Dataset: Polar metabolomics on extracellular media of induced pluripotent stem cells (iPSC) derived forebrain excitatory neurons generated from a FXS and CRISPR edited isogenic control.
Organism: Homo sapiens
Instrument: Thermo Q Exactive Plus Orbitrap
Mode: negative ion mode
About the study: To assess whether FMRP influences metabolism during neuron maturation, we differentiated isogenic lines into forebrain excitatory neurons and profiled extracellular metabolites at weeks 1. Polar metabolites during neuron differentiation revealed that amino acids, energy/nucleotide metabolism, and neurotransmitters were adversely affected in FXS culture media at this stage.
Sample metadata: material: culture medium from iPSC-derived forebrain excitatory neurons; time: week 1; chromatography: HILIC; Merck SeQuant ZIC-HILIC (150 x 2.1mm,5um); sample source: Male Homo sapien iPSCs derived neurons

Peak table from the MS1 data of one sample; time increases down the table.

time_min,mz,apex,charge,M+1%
4.18,179.093,4.0e4,-,-
4.21,106.036,9.5e4,-,-
4.21,282.111,8.5e4,-,-
4.21,207.088,7.2e4,-,-
4.21,195.067,6.9e4,-,-
4.21,199.081,6.2e4,-,-
4.21,124.014,5.9e4,-,-
4.21,103.998,5.6e4,-,-
4.21,129.045,5.0e4,-,-
4.21,107.031,4.8e4,-,-
4.21,163.025,4.5e4,-,-
4.21,188.939,4.5e4,-,-
4.21,92.013,4.5e4,-,-
4.21,103.029,4.0e4,-,-
4.21,151.014,4.0e4,-,-
4.21,80.010,3.8e4,-,-
4.21,74.992,3.6e4,-,-
4.23,107.037,1.4e5,-,-
4.23,123.038,5.2e4,-,-
4.23,158.081,5.1e4,-,-
4.23,145.059,5.0e4,-,-
4.23,185.154,4.1e4,-,-
4.23,184.097,3.8e4,-,-
4.25,167.107,3.8e4,-,-
4.25,353.049,3.2e4,-,-
4.28,117.020,1.3e5,-,-
4.28,136.990,4.5e4,-,-
4.33,138.019,9.0e4,-,-
4.33,151.039,4.4e4,-,-
4.33,163.070,4.1e4,-,-
4.33,190.081,4.1e4,-,-
4.33,305.079,3.1e4,-,-
4.35,149.082,6.5e4,-,-
4.35,233.068,3.9e4,-,-
4.36,221.104,1.2e5,-,-
4.38,141.030,5.7e4,-,-
4.38,123.038,5.3e4,-,-
4.38,79.956,4.9e4,-,-
4.38,176.093,4.8e4,-,-
4.38,141.020,4.5e4,-,-
4.38,107.031,4.4e4,-,-
4.38,92.013,4.3e4,-,-
4.38,153.066,3.8e4,-,-
4.38,160.087,3.6e4,-,-
4.38,164.890,3.4e4,-,-
4.38,145.059,3.3e4,-,-
4.38,147.019,3.3e4,-,-
4.38,194.057,3.3e4,-,-
4.40,168.041,5.1e4,-,-
4.40,260.094,5.1e4,-,-
4.40,201.041,5.0e4,-,-
4.40,149.071,4.8e4,-,-
4.40,99.055,3.8e4,-,-
4.42,206.046,9.3e4,-,-
4.42,107.060,4.9e4,-,-
4.42,222.097,4.2e4,-,-
4.42,217.109,4.1e4,-,-
4.42,137.009,3.9e4,-,-
4.42,96.976,3.8e4,-,-
4.42,206.068,3.8e4,-,-
4.42,181.072,3.8e4,-,-
4.42,401.116,3.1e4,-,-
4.45,186.067,4.5e4,-,-
4.45,214.092,3.5e4,-,-
4.45,204.052,3.3e4,-,-
4.47,281.108,1.4e5,-,-
4.47,157.086,4.5e4,-,-
4.47,115.058,4.2e4,-,-
4.47,112.014,3.6e4,-,-
4.50,400.112,1.2e5,-,-
4.50,110.975,1.0e5,-,-
4.50,198.088,7.6e4,-,-
4.50,256.120,5.1e4,-,-
4.50,71.012,3.9e4,-,-
4.50,249.055,3.9e4,-,-
4.50,179.093,3.7e4,-,-
4.50,140.071,3.3e4,-,-
4.52,117.020,2.0e5,-,-
4.52,106.044,7.2e4,-,-
4.52,170.072,6.5e4,-,-
4.52,106.043,5.1e4,-,-
4.52,171.030,4.9e4,-,-
4.52,84.044,4.7e4,-,-
4.52,152.082,4.2e4,-,-
4.52,137.939,4.2e4,-,-
4.52,147.075,4.1e4,-,-
4.52,83.032,3.9e4,-,-
4.52,167.107,3.9e4,-,-
4.52,139.061,3.8e4,-,-
4.52,76.987,3.7e4,-,-
4.52,168.077,3.7e4,-,-
4.52,136.990,3.5e4,-,-
4.52,290.116,3.5e4,-,-
4.52,219.052,3.4e4,-,-
4.52,185.057,3.3e4,-,-
4.52,211.081,3.3e4,-,-
4.52,124.059,3.1e4,-,-
4.54,180.041,7.5e4,-,-
4.54,93.019,5.2e4,-,-
4.54,163.069,4.6e4,-,-
4.54,215.105,4.4e4,-,-
4.54,165.030,3.5e4,-,-
4.54,259.120,3.0e4,-,-
4.54,160.087,2.9e4,-,-
4.57,115.002,9.1e4,-,-
4.57,93.027,5.3e4,-,-
4.59,88.039,8.9e4,-,-
4.59,166.017,4.5e4,-,-
4.59,303.081,4.0e4,-,-
4.59,262.067,3.2e4,-,-
4.62,240.085,4.5e4,-,-
4.62,151.014,3.5e4,-,-
4.62,128.071,3.1e4,-,-
4.64,73.028,1.7e5,-,-
4.64,137.071,5.9e4,-,-
4.64,92.013,4.7e4,-,-
4.64,76.987,4.2e4,-,-
4.64,179.093,3.9e4,-,-
4.64,221.068,3.9e4,-,-
4.64,99.925,3.2e4,-,-
4.67,117.020,2.0e5,-,-
4.67,162.959,1.4e5,-,-
4.67,181.051,6.7e4,-,-
4.67,116.034,6.1e4,-,-
4.67,214.109,6.0e4,-,-
4.67,109.003,5.3e4,-,-
4.67,124.014,5.0e4,-,-
4.67,121.003,4.8e4,-,-
4.67,112.003,4.5e4,-,-
4.67,124.059,4.3e4,-,-
4.67,162.041,4.3e4,-,-
4.67,204.052,4.0e4,-,-
4.67,175.025,3.9e4,-,-
4.67,77.013,3.5e4,-,-
4.67,119.048,3.4e4,-,-
4.67,107.031,3.3e4,-,-
4.67,190.081,3.2e4,-,-
4.67,182.056,3.2e4,-,-
4.67,129.045,3.1e4,-,-
4.69,243.081,1.0e5,-,-
4.69,186.041,6.1e4,-,-
4.69,216.052,5.0e4,-,-
4.69,199.081,4.7e4,-,-
4.69,141.020,4.5e4,-,-
4.69,192.088,4.4e4,-,-
4.69,123.038,3.8e4,-,-
4.69,198.041,3.6e4,-,-
4.69,154.025,3.1e4,-,-
4.69,260.115,3.1e4,-,-
4.71,84.950,2.0e5,-,-
4.71,398.087,8.3e4,-,-
4.71,71.012,5.2e4,-,-
4.71,94.037,4.8e4,-,-
4.71,163.050,3.5e4,-,-
4.71,170.081,3.3e4,-,-
4.74,167.931,7.8e4,-,-
4.74,93.019,5.9e4,-,-
4.74,217.084,5.7e4,-,-
4.74,130.050,5.2e4,-,-
4.76,137.009,3.1e4,-,-
4.77,310.029,4.2e4,-,-
4.79,99.055,3.7e4,-,-
4.81,155.045,6.9e4,-,-
4.81,176.093,6.2e4,-,-
4.81,187.098,5.5e4,-,-
4.81,112.050,5.5e4,-,-
4.81,178.073,5.2e4,-,-
4.81,157.086,5.2e4,-,-
4.81,171.030,4.3e4,-,-
4.81,174.030,4.2e4,-,-
4.81,222.062,3.8e4,-,-
4.81,112.014,3.3e4,-,-
4.81,211.081,3.0e4,-,-
4.83,343.073,2.2e5,1,26
4.83,190.036,8.5e4,-,-
4.83,72.008,6.6e4,-,-
4.83,189.089,5.3e4,-,-
4.83,72.992,5.2e4,-,-
4.83,186.066,4.2e4,-,-
4.83,199.098,4.0e4,-,-
4.83,168.077,3.6e4,-,-
4.86,166.017,5.6e4,-,-
4.86,248.054,3.5e4,-,-
4.86,297.135,3.1e4,-,-
4.86,457.098,3.3e4,-,-
4.88,391.126,1.3e5,-,-
4.88,356.159,4.8e4,-,-
4.88,235.075,4.5e4,-,-
4.88,311.114,3.8e4,-,-
4.91,184.097,6.0e4,-,-
4.91,132.867,5.5e4,-,-
4.91,269.104,5.1e4,-,-
4.93,199.062,1.8e5,-,-
4.93,227.093,8.6e4,-,-
4.93,271.095,8.6e4,-,-
4.93,139.006,8.3e4,-,-
4.93,221.154,7.3e4,-,-
4.93,136.998,6.9e4,-,-
4.93,152.071,6.5e4,-,-
4.93,238.073,6.2e4,-,-
4.93,170.101,6.0e4,-,-
4.93,417.102,5.7e4,-,-
4.93,151.039,5.7e4,-,-
4.93,376.163,4.9e4,-,-
4.93,273.111,4.8e4,-,-
4.93,190.050,4.6e4,-,-
4.93,305.127,4.2e4,-,-
4.93,385.108,4.0e4,-,-
4.93,244.066,3.9e4,-,-
4.93,369.131,3.9e4,-,-
4.93,233.104,3.5e4,-,-
4.93,532.177,3.4e4,-,-
4.93,255.088,4.5e4,-,-
4.93,271.119,4.5e4,-,-
4.93,578.186,4.1e4,-,-
4.95,538.194,1.7e5,1,30
4.95,389.121,1.2e5,1,11
4.95,153.030,1.1e5,-,-
4.95,238.002,8.5e4,-,-
4.95,100.932,8.4e4,-,-
4.95,190.061,7.7e4,-,-
4.95,115.920,6.5e4,-,-
4.95,211.097,6.3e4,-,-
4.95,113.023,6.2e4,-,-
4.95,367.107,5.3e4,-,-
4.95,285.111,4.9e4,-,-
4.95,97.162,4.8e4,-,-
4.95,246.057,4.4e4,-,-
4.95,235.083,3.6e4,-,-
4.95,306.111,3.3e4,-,-
4.95,221.057,3.3e4,-,-
4.95,231.052,3.0e4,-,-
4.96,279.039,1.5e5,1,6
4.96,516.200,3.7e4,1,42
4.96,562.222,3.4e4,1,29
4.98,117.020,2.7e5,-,-
4.98,204.064,2.6e5,-,-
4.98,375.160,2.2e5,-,-
4.98,162.078,2.2e5,-,-
4.98,385.071,2.0e5,1,27
4.98,152.001,1.7e5,-,-
4.98,306.058,1.6e5,-,-
4.98,137.046,1.6e5,-,-
4.98,180.077,1.3e5,-,-
4.98,154.061,1.2e5,-,-
4.98,186.092,1.1e5,-,-
4.98,513.186,8.4e4,1,26
4.98,139.014,7.5e4,-,-
4.98,205.092,5.1e4,-,-
4.98,243.088,5.1e4,-,-
4.98,199.098,4.8e4,-,-
4.98,313.130,4.3e4,-,-
4.98,551.150,3.8e4,-,-
4.98,340.203,3.6e4,-,-
4.98,386.183,3.5e4,-,-
4.98,283.120,3.3e4,-,-
4.98,411.103,3.0e4,-,-
4.98,550.150,5.9e4,-,-
5.00,179.056,1.9e5,-,-
5.00,230.104,1.9e5,-,-
5.00,243.100,1.9e5,-,-
5.00,193.073,1.8e5,-,-
5.00,229.084,1.7e5,-,-
5.00,164.058,1.7e5,-,-
5.00,162.055,1.5e5,-,-
5.00,213.078,1.3e5,-,-
5.00,187.073,1.3e5,-,-
5.00,72.008,1.2e5,-,-
5.00,220.084,1.2e5,-,-
5.00,144.019,1.1e5,-,-
5.00,178.073,1.0e5,-,-
5.00,219.088,9.7e4,-,-
5.00,222.030,8.8e4,-,-
5.00,122.024,8.0e4,-,-
5.00,149.082,7.9e4,-,-
5.00,239.068,7.8e4,-,-
5.00,226.109,7.8e4,-,-
5.00,281.036,7.5e4,-,-
5.00,230.093,6.8e4,-,-
5.00,231.100,6.7e4,-,-
5.00,244.120,6.7e4,-,-
5.00,199.081,6.7e4,-,-
5.00,144.081,6.6e4,-,-
5.00,126.030,6.5e4,-,-
5.00,226.084,6.4e4,-,-
5.00,192.077,6.1e4,-,-
5.00,124.039,5.9e4,-,-
5.00,119.049,5.8e4,-,-
5.00,401.133,5.7e4,1,21
5.00,245.116,5.1e4,-,-
5.00,143.070,4.8e4,-,-
5.00,241.072,4.8e4,-,-
5.00,221.068,4.7e4,-,-
5.00,225.077,4.7e4,-,-
5.00,254.116,4.6e4,-,-
5.00,457.271,4.6e4,-,-
5.00,223.083,4.6e4,-,-
5.00,451.134,4.5e4,-,-
5.00,232.120,4.4e4,-,-
5.00,236.078,4.3e4,-,-
5.00,274.094,4.3e4,-,-
5.00,125.071,4.2e4,-,-
5.00,293.127,3.9e4,-,-
5.02,338.037,2.3e5,1,15
5.02,164.139,1.9e5,-,-
5.02,165.091,1.2e5,-,-
5.02,101.023,8.9e4,-,-
5.02,133.991,5.7e4,-,-
5.02,260.129,3.9e4,-,-
5.02,253.145,3.8e4,-,-
5.02,353.139,3.8e4,-,-
5.02,282.100,3.5e4,-,-
5.02,222.062,3.4e4,-,-
5.02,223.108,3.1e4,-,-
5.02,236.124,3.0e4,-,-
5.02,299.114,3.0e4,-,-
5.03,266.119,1.6e5,-,-
5.05,123.044,9.5e4,-,-
5.05,265.148,8.7e4,-,-
5.05,146.060,8.5e4,-,-
5.05,236.105,4.1e4,-,-
5.07,215.093,1.0e5,-,-
5.07,202.108,8.3e4,-,-
5.07,123.066,6.1e4,-,-
5.07,119.035,6.1e4,-,-
5.07,100.998,5.7e4,-,-
5.07,180.041,4.7e4,-,-
5.07,215.105,4.6e4,-,-
5.07,176.065,4.3e4,-,-
5.07,273.076,3.5e4,-,-
5.07,540.177,3.4e4,-,-
5.07,248.115,3.3e4,-,-
5.07,238.040,3.3e4,-,-
5.10,117.020,1.9e5,-,-
5.10,115.014,1.0e5,-,-
5.10,267.066,1.0e5,-,-
5.10,230.068,9.8e4,-,-
5.10,97.003,8.0e4,-,-
5.10,515.107,7.5e4,1,22
5.10,229.072,7.1e4,-,-
5.10,189.089,6.8e4,-,-
5.10,189.041,6.6e4,-,-
5.10,141.029,6.1e4,-,-
5.10,137.071,5.9e4,-,-
5.10,135.038,5.7e4,-,-
5.10,215.068,5.5e4,-,-
5.10,199.081,5.4e4,-,-
5.10,256.084,5.3e4,-,-
5.10,294.111,5.1e4,-,-
5.10,168.040,5.1e4,-,-
5.10,216.052,5.0e4,-,-
5.10,119.043,5.0e4,-,-
5.10,206.068,4.7e4,-,-
5.10,170.071,4.7e4,-,-
5.10,229.109,4.6e4,-,-
5.10,310.109,4.4e4,-,-
5.10,176.093,4.4e4,-,-
5.10,171.030,4.3e4,-,-
5.10,124.059,4.1e4,-,-
5.10,167.045,3.8e4,-,-
5.10,308.127,3.4e4,-,-
5.10,245.079,3.4e4,-,-
5.10,247.084,3.1e4,-,-
5.10,353.115,4.8e4,-,-
5.12,93.044,5.6e4,-,-
5.12,139.062,5.5e4,-,-
5.12,152.082,4.6e4,-,-
5.12,72.992,4.1e4,-,-
5.12,149.071,4.0e4,-,-
5.14,143.070,5.0e4,-,-
5.14,294.179,5.0e4,-,-
5.14,226.092,4.8e4,-,-
5.14,112.014,4.6e4,-,-
5.14,245.104,2.9e4,-,-
5.17,178.050,5.5e4,-,-
5.17,163.039,5.1e4,-,-
5.17,355.136,4.9e4,-,-
5.17,176.071,3.6e4,-,-
5.17,150.055,3.5e4,-,-
5.19,310.029,5.4e4,-,-
5.19,168.049,5.3e4,-,-
5.19,167.107,5.2e4,-,-
5.19,94.037,4.8e4,-,-
5.19,170.081,4.7e4,-,-
5.19,128.071,4.3e4,-,-
5.19,113.023,4.2e4,-,-
5.19,157.086,4.0e4,-,-
5.19,99.925,3.6e4,-,-
5.21,172.097,1.4e5,-,-
5.21,100.984,6.9e4,-,-
5.21,94.971,5.6e4,-,-
5.21,281.151,5.3e4,-,-
5.21,322.092,4.1e4,-,-
5.24,350.028,7.1e4,1,10
5.24,89.015,6.8e4,-,-
5.24,103.998,4.3e4,-,-
5.24,288.986,4.0e4,-,-
5.26,172.957,1.8e5,-,-
5.26,154.946,7.8e4,-,-
5.26,89.050,6.5e4,-,-
